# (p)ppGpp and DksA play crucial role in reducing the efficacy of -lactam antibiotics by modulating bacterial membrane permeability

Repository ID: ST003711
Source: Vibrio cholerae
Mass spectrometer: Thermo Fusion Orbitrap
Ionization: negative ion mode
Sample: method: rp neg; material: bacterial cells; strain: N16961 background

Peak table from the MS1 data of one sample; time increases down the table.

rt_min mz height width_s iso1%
13.30 224.909 1.2e4 11 -
13.30 248.887 7.0e3 30 -
13.30 346.890 5.8e3 13 -
13.30 91.235 4.7e3 13 -
13.30 141.019 4.1e3 29 -
13.30 507.876 3.8e3 7 -
13.33 535.085 5.8e3 22 -
13.33 262.912 2.3e3 9 -
13.36 360.971 3.8e3 29 -
13.36 169.087 3.6e3 39 -
13.36 95.025 3.0e3 11 -
13.36 193.952 2.6e3 37 -
13.36 222.950 2.5e3 14 -
13.38 134.047 3.5e4 115 -
13.38 525.129 3.9e3 27 -
13.38 598.854 3.9e3 34 -
13.38 365.884 3.7e3 34 -
13.38 132.030 2.5e3 9 -
13.41 410.935 4.2e3 62 -
13.41 459.876 3.0e3 13 -
13.41 208.932 2.7e3 27 -
13.44 140.954 4.4e3 73 -
13.44 189.871 3.9e3 32 -
13.44 269.212 3.6e3 7 -
13.44 440.912 3.2e3 16 -
13.44 296.890 3.0e3 21 -
13.44 418.889 2.1e3 16 -
13.47 403.556 4.2e3 20 -
13.47 524.849 4.1e3 36 -
13.47 561.541 2.7e3 27 -
13.50 91.014 1.6e4 11 -
13.50 378.897 3.9e3 18 -
13.53 208.936 8.9e3 23 -
13.53 442.053 4.0e3 25 -
13.53 171.832 3.0e3 18 -
13.53 112.040 2.9e3 16 -
13.53 216.880 2.6e3 16 -
13.56 174.829 4.0e3 21 -
13.56 253.827 3.0e3 19 -
13.56 504.865 2.4e3 14 -
13.59 117.019 3.2e4 107 -
13.62 114.990 8.2e3 48 -
13.62 547.857 3.3e3 23 -
13.62 381.925 3.1e3 18 -
13.62 359.871 3.0e3 12 -
13.62 291.884 2.9e3 27 -
13.65 90.993 1.6e4 32 -
13.65 112.999 1.5e4 27 -
13.65 245.951 3.7e3 18 -
13.65 385.880 3.2e3 30 -
13.65 201.113 2.9e3 14 -
13.68 313.881 3.0e3 11 -
13.71 605.888 4.1e3 12 -
13.71 112.023 2.4e3 12 -
13.74 82.972 3.3e4 27 -
13.74 249.964 4.0e3 11 -
13.74 430.928 3.4e3 9 -
13.74 396.892 3.2e3 21 -
13.77 286.919 3.7e3 69 -
13.77 85.029 3.1e3 11 -
13.77 420.869 2.7e3 12 -
13.80 459.876 3.3e3 18 -
13.80 187.863 3.1e3 9 -
13.83 343.867 2.7e3 11 -
